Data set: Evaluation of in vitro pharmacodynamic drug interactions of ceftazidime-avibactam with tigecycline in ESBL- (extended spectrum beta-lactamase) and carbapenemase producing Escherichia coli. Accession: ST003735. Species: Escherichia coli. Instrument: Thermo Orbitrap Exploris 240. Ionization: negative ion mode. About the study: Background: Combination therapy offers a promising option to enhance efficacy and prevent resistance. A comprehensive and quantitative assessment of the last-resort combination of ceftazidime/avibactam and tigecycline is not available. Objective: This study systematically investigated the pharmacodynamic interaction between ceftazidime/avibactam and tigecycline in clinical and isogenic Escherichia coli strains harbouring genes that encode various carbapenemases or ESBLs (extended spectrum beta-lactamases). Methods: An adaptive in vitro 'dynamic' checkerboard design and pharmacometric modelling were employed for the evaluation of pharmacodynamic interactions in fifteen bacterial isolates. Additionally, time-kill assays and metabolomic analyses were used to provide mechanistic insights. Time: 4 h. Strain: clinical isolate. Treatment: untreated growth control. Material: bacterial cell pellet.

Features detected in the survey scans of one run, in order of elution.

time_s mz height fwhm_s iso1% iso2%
158 94.9951 1.9e5 6 - -
159 132.8680 6.9e5 6 - -
159 170.8335 2.2e5 51 - -
159 185.0820 7.5e4 15 - -
161 136.8634 1.5e5 5 - -
161 145.0522 7.4e4 4 - -
165 83.0252 1.1e6 17 - -
165 65.0146 7.3e5 32 - -
165 109.0409 4.6e5 4 - -
165 107.0364 3.6e5 2 - -
165 145.0521 2.9e5 2 - -
165 124.0518 2.5e5 4 - -
165 132.0569 2.4e5 2 - -
165 120.0569 1.9e5 4 - -
165 171.0679 1.7e5 5 - -
165 157.0523 1.6e5 5 - -
165 131.0365 1.5e5 3 - -
165 133.0522 1.5e5 4 - -
165 130.0413 1.4e5 4 - -
165 118.0413 1.4e5 4 - -
165 163.0628 1.4e5 4 - -
165 159.0679 1.3e5 2 - -
165 105.0460 1.2e5 4 - -
165 186.0787 1.2e5 4 - -
165 136.0518 1.1e5 2 - -
165 134.0362 1.1e5 4 - -
165 148.0518 1.1e5 7 - -
165 65.9986 1.0e5 5 - -
165 147.0678 1.0e5 6 - -
165 110.0361 9.4e4 7 - -
165 121.0521 9.3e4 5 - -
165 122.0362 8.7e4 2 - -
165 123.0566 8.7e4 4 - -
165 150.0675 8.4e4 5 - -
165 198.0788 8.2e4 4 - -
165 213.0897 7.8e4 5 - -
165 107.0252 7.4e4 4 - -
166 61.0182 2.2e6 9 - -
166 340.1883 5.8e5 10 17 -
166 403.1842 4.0e5 10 - -
166 376.1652 3.1e5 11 18 31
166 145.0522 1.9e5 3 - -
166 379.1016 1.7e5 7 13 -
166 217.0345 1.0e5 11 - -
167 136.8634 1.8e5 16 - -
167 192.9901 9.1e4 10 - -
168 121.0297 9.6e5 10 7 -
168 132.8680 7.4e5 14 - -
168 293.0520 2.3e5 8 11 -
169 220.0090 2.2e5 11 7 -
169 309.0259 1.1e5 8 15 -
170 134.8663 2.1e5 69 - -
171 115.0039 1.8e5 13 - -
171 314.2089 7.9e4 8 21 -
171 60.0196 9.3e4 6 - -
173 65.0146 7.8e5 15 - -
173 107.0365 2.6e5 3 - -
173 145.0523 2.4e5 3 - -
173 132.0569 2.0e5 3 - -
173 107.0446 1.9e5 3 - -
173 130.0413 1.5e5 3 - -
173 157.0524 1.2e5 3 - -
173 131.0366 1.2e5 5 - -
173 148.0519 1.0e5 3 - -
173 159.0680 1.0e5 4 - -
173 147.0679 9.4e4 3 - -
173 123.0566 8.8e4 3 - -
173 105.0460 7.6e4 3 - -
175 167.8370 5.3e5 3 - -
175 110.9759 3.5e5 6 - -
175 179.0384 1.3e5 67 - -
175 203.9397 7.3e4 8 - -
175 171.0680 1.6e5 3 - -
175 213.0897 8.1e4 3 - -
176 61.0182 2.1e6 3 - -
176 146.9662 8.2e5 21 - -
176 190.0373 1.4e5 16 - -
176 172.8303 1.2e5 16 11 -
176 129.0195 9.0e4 21 - -
177 106.0412 1.3e6 2 - -
177 167.8369 6.0e5 15 - -
177 61.0182 2.0e6 4 - -
177 158.9393 1.0e5 163 - -
178 132.8681 6.5e5 3 - -
178 168.8365 1.5e5 16 - -
179 172.0982 2.3e5 9 - -
180 61.0182 2.0e6 4 - -
180 106.0412 1.2e6 3 - -
181 61.0182 2.0e6 4 - -
181 229.1560 1.9e5 15 15 -
182 83.0252 1.0e6 4 - -
182 109.0409 4.1e5 2 - -
182 107.0364 2.8e5 2 - -
182 91.0303 2.7e5 2 - -
182 145.0522 2.4e5 2 - -
182 171.0679 2.3e5 2 - -
182 124.0518 2.3e5 3 - -
182 107.0446 2.1e5 2 - -
182 132.0569 2.0e5 2 - -
182 186.0788 1.8e5 2 - -
182 157.0523 1.6e5 2 - -
182 118.0412 1.6e5 2 - -
182 130.0413 1.6e5 2 - -
182 120.0569 1.5e5 2 - -
182 133.0522 1.4e5 2 - -
182 163.0628 1.4e5 2 - -
182 92.0255 1.3e5 3 - -
182 159.0679 1.3e5 2 - -
182 65.9986 1.1e5 2 - -
182 198.0788 1.1e5 2 - -
182 131.0365 1.1e5 2 - -
182 148.0518 9.5e4 2 - -
182 213.0897 9.4e4 2 - -
182 203.9397 8.7e4 7 - -
182 172.0632 8.7e4 2 - -
182 134.0362 8.6e4 2 - -
182 105.0460 8.5e4 2 - -
182 123.0566 8.3e4 2 - -
182 121.0521 8.3e4 2 - -
182 194.9739 8.1e4 2 - -
182 150.0675 7.9e4 2 - -
182 136.0518 7.8e4 2 - -
182 110.0361 7.7e4 4 - -
182 175.0628 7.3e4 2 - -
182 225.0897 7.3e4 2 - -
182 147.0679 7.2e4 2 - -
182 194.8559 9.2e4 12 - -
183 61.0181 1.9e6 4 - -
183 170.8335 2.3e5 16 - -
183 180.9238 1.6e5 46 - -
183 136.8634 1.6e5 17 - -
185 61.0181 2.1e6 3 - -
185 141.0171 1.2e6 8 - -
185 171.0680 1.4e5 3 - -
185 186.0788 8.1e4 3 - -
185 163.0628 7.3e4 3 - -
185 198.0788 7.2e4 4 - -
185 146.9662 1.6e6 8 - -
187 61.0182 2.0e6 6 - -
188 146.9661 2.0e6 3 - -
188 190.8595 7.5e4 13 - -
188 61.0182 2.0e6 3 - -
188 141.0171 1.2e6 4 - -
189 132.8680 6.0e5 8 - -
189 356.1722 4.0e5 55 - -
189 161.9138 1.5e5 8 - -
189 197.8524 1.3e5 10 - -
189 159.8870 8.6e4 8 - -
190 146.9661 2.2e6 9 - -
190 61.0182 2.0e6 3 - -
190 73.0296 9.1e5 9 - -
190 243.8995 8.3e5 6 - -
190 209.9492 8.1e5 6 11 14
190 244.8973 5.5e5 5 3 -
190 245.8949 3.0e5 6 - -
190 217.8784 1.5e5 7 - -
190 195.8554 1.0e5 9 - -
190 162.9401 9.2e4 8 - -
190 198.8511 7.9e4 11 - -
190 221.8748 2.6e5 7 - -
190 194.8559 2.5e5 12 - -
190 223.8726 1.4e5 7 - -
190 198.9045 8.3e4 5 - -
191 196.8531 1.7e5 13 - -
192 304.1153 8.6e4 11 14 -
192 106.0412 1.2e6 3 - -
192 141.0171 1.2e6 3 - -
193 99.0089 4.0e5 5 - -
193 171.0678 2.0e5 3 - -
193 186.0788 1.4e5 3 - -
193 157.0523 1.1e5 3 - -
193 159.0679 1.0e5 6 - -
193 163.0628 1.0e5 4 - -
193 198.0787 9.5e4 3 - -
193 172.0631 8.9e4 3 - -
193 194.9739 8.6e4 3 - -
193 213.0896 8.4e4 3 - -
193 225.0896 8.1e4 3 - -
194 61.0182 2.1e6 10 - -
194 132.8680 5.6e5 4 - -
194 156.9913 3.1e5 6 - -
196 141.0171 1.2e6 7 - -
197 106.0412 1.8e6 6 - -
197 129.0559 2.7e5 16 7 -
197 173.8293 7.8e4 28 - -
198 167.8369 6.2e5 7 - -
198 171.8320 2.1e5 25 - -
199 109.0409 2.3e5 3 - -
199 107.0365 1.6e5 2 - -
199 124.0518 1.5e5 6 - -
199 145.0522 1.1e5 3 - -
199 132.0569 9.6e4 3 - -
199 133.0522 8.6e4 3 - -
199 130.0413 8.4e4 3 - -
199 65.9986 8.2e4 3 - -
199 120.0569 7.5e4 5 - -
200 73.0296 9.8e5 10 - -
200 99.0089 8.7e5 7 4 -
200 169.8339 5.8e5 26 - -
200 213.0383 8.5e4 11 - -
201 61.0182 2.0e6 3 - -
201 208.9349 1.3e5 26 - -
202 99.0089 9.1e5 6 - -
202 131.0352 3.8e5 12 7 -
202 156.9911 3.3e5 61 - -
202 61.0182 2.1e6 4 - -
202 141.0171 1.2e6 3 - -
202 167.8369 6.1e5 4 - -
205 136.8634 1.5e5 18 - -
205 162.0424 1.6e5 12 9 -
206 141.0171 1.2e6 6 - -
207 106.0412 1.5e6 2 - -
208 65.0146 6.3e5 32 - -
208 61.0182 2.0e6 8 - -
210 61.0182 1.9e6 4 - -
210 123.0566 8.1e4 9 - -
210 73.0296 1.1e6 12 - -
210 167.8370 5.6e5 4 - -
212 232.9249 1.1e5 29 - -
212 110.0362 7.3e4 14 - -
212 109.0409 3.1e5 4 - -
212 145.0522 1.8e5 4 - -
212 107.0365 1.8e5 4 - -
212 132.0569 1.6e5 4 - -
212 130.0413 1.4e5 4 - -
212 107.0446 1.4e5 4 - -
212 157.0523 1.2e5 9 - -
212 133.0522 1.2e5 7 - -
212 120.0569 1.1e5 4 - -
212 131.0365 9.4e4 5 - -
212 118.0413 8.4e4 4 - -
214 155.0020 4.9e5 38 - -
214 171.0680 1.7e5 4 - -
214 172.9581 1.6e5 32 - -
214 186.0789 1.1e5 6 - -
214 163.0629 1.0e5 7 - -
214 159.0680 9.3e4 7 - -
214 194.9740 9.1e4 3 - -
214 198.0788 8.3e4 4 - -
214 225.0897 7.5e4 3 - -
214 172.0632 7.3e4 6 - -
216 73.0296 1.1e6 7 - -
217 61.0182 2.1e6 5 - -
217 203.9397 8.3e4 21 - -
219 61.0183 2.0e6 3 - -
219 61.0182 2.1e6 3 - -
220 61.0182 2.1e6 3 - -
220 136.8634 1.2e5 24 - -
220 171.8320 7.9e4 4 - -
222 106.0412 1.5e6 3 - -
222 169.0621 7.7e4 14 - -
223 73.0296 1.1e6 6 - -
223 214.0221 4.5e5 20 - -
224 159.0679 9.4e4 2 - -
224 150.0675 8.4e4 6 - -
225 109.0409 3.6e5 8 5 -
225 145.0522 2.0e5 6 - -
225 250.9516 2.0e5 18 - -
225 132.0569 1.7e5 6 - -
225 130.0413 1.4e5 5 - -
225 179.0353 9.2e4 11 - -
225 105.0460 8.2e4 6 - -
225 151.0226 7.2e4 6 - -
225 136.0518 7.2e4 8 - -
225 304.1154 1.5e5 13 13 -
225 179.0384 1.4e5 59 12 -
225 248.9249 8.8e4 15 - -
226 241.1197 1.0e6 14 - -
226 152.0297 5.5e5 9 3 -
226 236.0040 2.7e5 19 - -
227 83.0252 1.2e6 9 - -
227 65.0146 9.1e5 14 - -
227 107.0365 2.5e5 6 - -
227 124.0518 2.1e5 6 - -
227 92.0255 1.8e5 5 - -
227 107.0446 1.6e5 6 - -
227 171.0679 1.6e5 6 - -
227 66.0099 1.4e5 3 - -
227 186.0788 1.4e5 6 - -
227 65.9986 1.4e5 5 - -
227 157.0522 1.3e5 6 - -
227 133.0522 1.2e5 5 - -
227 159.0679 1.2e5 4 - -
227 120.0569 1.2e5 6 - -
227 118.0413 1.2e5 6 - -
227 163.0628 1.2e5 6 - -
227 90.0099 1.0e5 3 - -
227 131.0365 9.5e4 6 - -
227 122.0362 9.3e4 6 - -
227 121.0522 8.6e4 6 - -
227 148.0519 8.2e4 7 - -
227 198.0788 7.3e4 6 - -
228 73.0296 1.2e6 8 - -
228 108.0205 1.8e5 16 - -
228 152.0234 1.5e5 16 - -
228 242.1230 1.2e5 12 - -
229 325.0419 4.7e5 13 12 -
230 61.0182 2.1e6 8 - -
230 341.0160 1.7e5 12 - -
230 687.4786 7.7e4 61 - -
232 61.0182 2.2e6 7 - -
234 109.0408 6.1e5 3 - -
234 91.0303 4.8e5 3 - -
234 107.0364 4.6e5 3 - -
234 145.0522 4.4e5 3 - -
234 132.0569 3.6e5 3 - -
234 107.0445 3.2e5 3 - -
234 124.0518 3.1e5 3 - -
234 130.0412 2.8e5 3 - -
234 68.0143 2.7e5 5 - -
234 157.0522 2.4e5 3 - -
234 120.0569 2.2e5 3 - -
234 133.0521 2.1e5 3 - -
234 118.0412 2.0e5 3 - -
234 171.0679 2.0e5 3 - -
234 92.0255 2.0e5 4 - -
234 131.0365 2.0e5 3 - -
234 159.0679 1.9e5 3 - -
234 186.0788 1.6e5 2 - -
234 163.0628 1.6e5 3 - -
234 82.0299 1.5e5 3 - -
234 148.0518 1.5e5 3 - -
234 105.0460 1.4e5 3 - -
234 121.0521 1.3e5 3 - -
234 150.0675 1.3e5 3 - -
234 110.0361 1.2e5 5 - -
234 65.9986 1.2e5 5 - -
234 123.0565 1.2e5 3 - -
234 136.0518 1.2e5 3 - -
234 134.0362 1.1e5 3 - -
234 198.0788 1.0e5 2 - -
234 122.0361 1.0e5 3 - -
234 138.0675 9.8e4 3 - -
234 144.0569 9.4e4 4 - -
234 97.0408 9.2e4 5 - -
234 134.0726 8.8e4 3 - -
234 96.0568 8.6e4 3 - -
234 67.0302 8.5e4 3 - -
234 95.0252 8.5e4 6 - -
234 66.0098 8.5e4 3 - -
234 116.0256 8.5e4 3 - -
234 173.0835 8.1e4 4 - -
234 172.0631 8.0e4 3 - -
234 107.0252 7.9e4 3 - -
234 161.0835 7.6e4 3 - -
234 146.0726 7.6e4 3 - -
234 104.0256 7.4e4 4 - -
234 213.0896 8.3e4 3 - -
235 141.0171 1.2e6 13 - -
235 155.0020 5.0e5 58 - -
235 87.0452 7.6e4 99 - -
237 147.0664 1.5e5 61 - -
237 145.0522 1.0e5 2 - -
238 61.0182 2.0e6 3 - -
240 61.0181 2.0e6 4 - -
240 137.1047 3.8e5 9 - -
240 304.9793 8.7e4 34 - -
241 61.0182 2.0e6 3 - -
241 73.0296 1.1e6 5 - -
241 329.1530 9.7e4 75 - -
242 116.9287 2.8e5 71 - -
243 61.0182 2.1e6 6 - -
243 60.0193 7.5e4 9 - -
244 145.0522 2.4e5 4 - -
244 107.0365 2.4e5 4 - -
244 131.0365 1.2e5 3 - -
244 236.9531 9.2e4 75 - -
244 159.0678 8.5e4 4 - -
244 148.0518 7.9e4 4 - -
244 122.0362 7.6e4 4 - -
245 73.0296 1.0e6 2 - -
246 203.9397 8.8e4 16 - -
246 194.9061 3.2e5 29 - -
248 136.8634 1.0e5 9 - -
249 146.9661 7.2e5 16 - -
249 87.0089 2.1e5 18 - -
251 283.0686 2.5e5 12 - -
252 171.0679 2.3e5 3 - -
252 186.0788 1.4e5 3 - -
252 159.0678 1.2e5 3 - -
252 198.0788 1.0e5 3 - -
252 213.0897 9.8e4 3 - -
252 210.0787 7.3e4 4 - -
253 61.0182 2.0e6 3 - -
253 106.0412 1.2e6 4 - -
253 85.0296 1.7e5 72 - -
254 109.0408 4.9e5 2 - -
254 91.0303 3.7e5 2 - -
254 107.0364 3.1e5 2 - -
254 145.0522 3.1e5 2 - -
254 132.0569 2.6e5 2 - -
254 124.0518 2.4e5 2 - -
254 107.0445 2.3e5 2 - -
254 130.0412 2.0e5 2 - -
254 157.0522 1.8e5 2 - -
254 133.0521 1.6e5 2 - -
254 118.0412 1.5e5 2 - -
254 163.0628 1.4e5 2 - -
254 159.0679 1.4e5 2 - -
254 120.0569 1.3e5 6 - -
